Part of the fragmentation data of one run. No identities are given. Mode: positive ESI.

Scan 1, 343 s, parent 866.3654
336.0041 [10] | 392.0665 [73] | 393.0694 [11] | 448.1291 [100] | 449.1321 [18]

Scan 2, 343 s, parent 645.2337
336.0037 [14] | 345.0165 [6] | 374.0558 [4] | 392.0664 [89] | 393.0692 [11] | 448.1290 [100] | 449.1321 [14]

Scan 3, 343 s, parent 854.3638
307.0137 [7] | 335.0087 [6] | 336.0042 [4] | 391.0709 [16] | 392.0687 [37] | 393.0720 [5] | 448.1291 [32] | 449.1321 [5] | 597.2380 [19] | 598.2410 [4] | 628.2565 [5] | 657.2590 [100] | 658.2624 [24]

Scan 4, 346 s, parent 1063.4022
336.0040 [3] | 392.0663 [18] | 419.1754 [100] | 420.1787 [11] | 448.1288 [20]

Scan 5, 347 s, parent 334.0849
158.9738 [7] | 176.9847 [3] | 213.9798 [6] | 231.9902 [3] | 252.0306 [6] | 265.9986 [4] | 270.0423 [53] | 271.0452 [4] | 288.0529 [63] | 289.0555 [5] | 292.9881 [7] | 293.0582 [100] | 293.9933 [11] | 294.0611 [10] | 311.0688 [24] | 334.0836 [46]

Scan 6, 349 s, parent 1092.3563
336.0037 [14] | 345.0163 [5] | 374.0557 [4] | 392.0660 [83] | 393.0687 [9] | 448.1285 [100] | 449.1315 [13]

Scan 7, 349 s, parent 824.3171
336.0037 [9] | 345.0160 [3] | 392.0666 [73] | 393.0694 [10] | 448.1292 [100] | 449.1321 [17]

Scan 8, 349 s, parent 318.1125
123.0442 [8] | 161.0963 [4] | 163.1117 [3] | 229.0744 [3] | 236.0583 [4] | 254.0697 [12] | 272.0807 [100] | 273.0841 [6] | 277.0856 [7] | 290.0913 [29] | 295.0965 [31] | 313.1072 [4] | 318.1134 [8]

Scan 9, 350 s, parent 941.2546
336.0039 [12] | 345.0164 [5] | 374.0560 [3] | 392.0663 [82] | 393.0690 [10] | 448.1289 [100] | 449.1320 [15]

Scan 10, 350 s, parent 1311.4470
163.0239 [9] | 336.0036 [9] | 345.0162 [3] | 392.0662 [84] | 393.0687 [9] | 448.1286 [100] | 449.1316 [13] | 667.2151 [58] | 668.2184 [12]

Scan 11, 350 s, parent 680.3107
147.1169 [6] | 152.1071 [5] | 175.1483 [5] | 187.1483 [5] | 189.1277 [5] | 270.0423 [8] | 288.0530 [9] | 336.0763 [10] | 341.0922 [5] | 364.0719 [13] | 391.0540 [6] | 392.1396 [4] | 406.0810 [5] | 412.1568 [37] | 413.1610 [5] | 419.1766 [4] | 421.1420 [14] | 438.1444 [23] | 440.1897 [12] | 442.2038 [9] | 447.1191 [8] | 448.1281 [11] | 453.1836 [5] | 462.1441 [4] | 463.1511 [5] | 465.1319 [100] | 466.1347 [13] | 483.2064 [9] | 485.2231 [7] | 512.2088 [6] | 609.2614 [90] | 610.2643 [20] | 637.2928 [28] | 638.2963 [7] | 662.3005 [7] | 680.3107 [46]

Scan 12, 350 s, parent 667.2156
163.0240 [12] | 336.0038 [12] | 345.0168 [5] | 374.0558 [3] | 392.0665 [89] | 393.0693 [9] | 448.1290 [100] | 449.1322 [13] | 451.1159 [6] | 595.2471 [5] | 667.2127 [14]

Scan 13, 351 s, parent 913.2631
336.0040 [14] | 345.0164 [5] | 374.0562 [4] | 392.0663 [89] | 393.0691 [11] | 419.1761 [4] | 447.1218 [8] | 448.1288 [100] | 449.1321 [16] | 521.0663 [4] | 537.0627 [3] | 539.0778 [7] | 674.1442 [13] | 698.1450 [4] | 716.1553 [70] | 717.1579 [16]

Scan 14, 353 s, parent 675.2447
59.0495 [4] | 207.0997 [5] | 278.9825 [3] | 336.0036 [10] | 336.0511 [3] | 345.0173 [4] | 353.0550 [7] | 354.0634 [3] | 365.0443 [6] | 374.0558 [4] | 390.0502 [24] | 391.0583 [4] | 392.0663 [70] | 393.0699 [9] | 394.0577 [20] | 395.0623 [3] | 407.0534 [46] | 408.0576 [5] | 419.0892 [8] | 421.0688 [42] | 422.0756 [12] | 446.1137 [24] | 447.1207 [3] | 448.1290 [87] | 449.1332 [11] | 478.1396 [100] | 479.1424 [13]

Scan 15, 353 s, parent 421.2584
67.0544 [12] | 69.0700 [24] | 81.0699 [36] | 93.0700 [12] | 95.0492 [58] | 95.0855 [36] | 105.0700 [16] | 107.0856 [35] | 109.1012 [56] | 119.0855 [39] | 121.1012 [25] | 123.0441 [100] | 125.0599 [15] | 133.1013 [37] | 135.1168 [13] | 145.1013 [16] | 147.1169 [33] | 155.0703 [39] | 157.1013 [12] | 187.1482 [16] | 189.1639 [46] | 201.0911 [20] | 203.1068 [14] | 207.1743 [26] | 213.1273 [12] | 249.1851 [43] | 255.1379 [17] | 293.1898 [20] | 311.2004 [35] | 325.2158 [14] | 329.2109 [22] | 343.2265 [29] | 361.2372 [67] | 371.2214 [25] | 379.2476 [26] | 403.2483 [27]

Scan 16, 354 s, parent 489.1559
278.9822 [3] | 334.9955 [3] | 336.0038 [22] | 345.0163 [9] | 350.0555 [4] | 374.0558 [6] | 392.0662 [100] | 393.0690 [12] | 448.1287 [89] | 449.1317 [14]

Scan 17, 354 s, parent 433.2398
278.9826 [6] | 293.9932 [5] | 334.9952 [5] | 336.0040 [26] | 345.0167 [15] | 350.0555 [6] | 374.0559 [6] | 392.0665 [100] | 393.0693 [17]

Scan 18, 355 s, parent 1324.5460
270.0422 [4] | 288.0526 [5] | 336.0763 [5] | 341.0912 [3] | 364.0715 [8] | 391.0532 [3] | 392.0656 [4] | 392.1389 [3] | 406.0815 [4] | 412.1566 [28] | 413.1607 [3] | 421.1424 [9] | 438.1444 [15] | 440.1885 [10] | 442.2039 [8] | 447.1183 [5] | 448.1281 [9] | 453.1833 [5] | 462.1443 [3] | 463.1471 [5] | 465.1318 [77] | 466.1346 [8] | 483.2061 [7] | 485.2228 [5] | 512.2097 [5] | 607.2554 [4] | 608.2627 [3] | 609.2612 [100] | 610.2646 [18] | 637.2927 [29] | 638.2972 [6] | 662.3006 [7] | 680.3106 [90] | 681.3138 [18]

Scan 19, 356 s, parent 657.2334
336.0041 [11] | 345.0168 [5] | 374.0559 [3] | 392.0664 [90] | 393.0694 [9] | 448.1290 [100] | 449.1320 [12] | 460.1293 [6] | 657.2347 [7]

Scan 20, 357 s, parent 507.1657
95.0858 [4] | 113.0964 [3] | 165.1281 [4] | 203.1065 [11] | 249.1107 [3] | 336.0036 [16] | 345.0166 [7] | 374.0565 [5] | 392.0668 [100] | 393.0688 [10] | 399.1768 [3] | 446.2935 [3] | 448.1292 [99] | 449.1315 [13]

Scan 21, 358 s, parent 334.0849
149.0599 [5] | 150.0631 [5] | 158.9740 [7] | 176.9847 [3] | 252.0308 [7] | 270.0424 [57] | 271.0453 [5] | 288.0530 [67] | 289.0559 [6] | 292.9910 [3] | 293.0583 [100] | 293.9933 [5] | 294.0613 [10] | 311.0691 [26] | 334.0836 [49]

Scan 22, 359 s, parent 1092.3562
336.0038 [13] | 345.0164 [5] | 374.0558 [3] | 392.0663 [82] | 393.0691 [9] | 448.1288 [100] | 449.1319 [12]

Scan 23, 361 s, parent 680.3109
147.1169 [7] | 152.1071 [4] | 175.1481 [5] | 187.1482 [5] | 189.1275 [5] | 270.0423 [9] | 288.0529 [10] | 336.0765 [10] | 341.0916 [5] | 364.0715 [13] | 391.0552 [7] | 392.0640 [4] | 392.1388 [5] | 406.0810 [5] | 412.1569 [39] | 413.1607 [6] | 421.1417 [15] | 438.1444 [25] | 440.1892 [13] | 442.2041 [11] | 447.1177 [9] | 448.1281 [11] | 453.1835 [4] | 462.1439 [4] | 463.1507 [6] | 465.1319 [100] | 466.1351 [14] | 483.2063 [9] | 485.2224 [9] | 512.2098 [6] | 609.2614 [94] | 610.2645 [23] | 637.2931 [30] | 638.2953 [8] | 662.3005 [7] | 680.3107 [50]

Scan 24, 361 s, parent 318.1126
106.0863 [4] | 236.0581 [4] | 254.0697 [11] | 272.0807 [100] | 273.0842 [7] | 277.0856 [7] | 290.0913 [31] | 295.0965 [33] | 313.1068 [4] | 318.1134 [8]

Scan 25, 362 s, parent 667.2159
147.1169 [3] | 149.0236 [7] | 163.0240 [13] | 189.0547 [4] | 207.0656 [11] | 265.1073 [13] | 270.0415 [4] | 288.0509 [4] | 336.0038 [12] | 345.0173 [4] | 350.0569 [5] | 374.0537 [4] | 392.0665 [87] | 393.0696 [9] | 398.1422 [11] | 399.1434 [3] | 407.1254 [7] | 412.1585 [4] | 424.1285 [10] | 426.1797 [3] | 433.1028 [3] | 434.1104 [5] | 442.2025 [3] | 448.1290 [100] | 449.1329 [14] | 451.1162 [45] | 452.1183 [11] | 453.1169 [3] | 485.2217 [3] | 595.2466 [40] | 596.2504 [17] | 623.2783 [10] | 624.2798 [7]

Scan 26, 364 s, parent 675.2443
278.9822 [3] | 336.0033 [7] | 353.0542 [4] | 354.0639 [3] | 365.0435 [7] | 390.0506 [20] | 391.0539 [3] | 392.0664 [50] | 393.0703 [5] | 394.0583 [23] | 407.0533 [49] | 408.0567 [6] | 419.0898 [8] | 421.0691 [46] | 422.0747 [12] | 446.1136 [18] | 447.1194 [4] | 448.1292 [68] | 449.1327 [10] | 478.1398 [100] | 479.1428 [16]

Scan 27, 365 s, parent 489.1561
336.0039 [19] | 345.0167 [9] | 350.0555 [3] | 374.0559 [5] | 392.0664 [100] | 393.0693 [12] | 448.1290 [87] | 449.1321 [14]

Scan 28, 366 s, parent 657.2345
336.0039 [11] | 345.0166 [4] | 374.0569 [3] | 392.0666 [84] | 393.0693 [8] | 448.1291 [100] | 449.1323 [12] | 460.1299 [8] | 657.2336 [7]

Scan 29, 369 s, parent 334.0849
158.9739 [7] | 176.9846 [3] | 252.0307 [6] | 270.0423 [53] | 271.0449 [5] | 288.0529 [64] | 289.0558 [5] | 293.0582 [100] | 294.0613 [11] | 311.0687 [25] | 334.0842 [42]

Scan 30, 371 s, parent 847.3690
175.1484 [5] | 201.1638 [9] | 262.1055 [3] | 336.0031 [14] | 345.0175 [5] | 350.0563 [4] | 351.0627 [3] | 392.0664 [100] | 393.0681 [11] | 395.0526 [3] | 406.0820 [4] | 432.0971 [15] | 443.0891 [4] | 448.1291 [96] | 449.1334 [21] | 476.1241 [29] | 477.1281 [6] | 487.1135 [5] | 499.1143 [4] | 606.2384 [14] | 650.2687 [10]

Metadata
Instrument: Q Exactive
Run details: material: altertoxin II; method: C18 reverse phase, positive ESI, Q Exactive; extract: ethyl acetate; run type: standard
Title: Chemical and Genetic Fungal Diversity
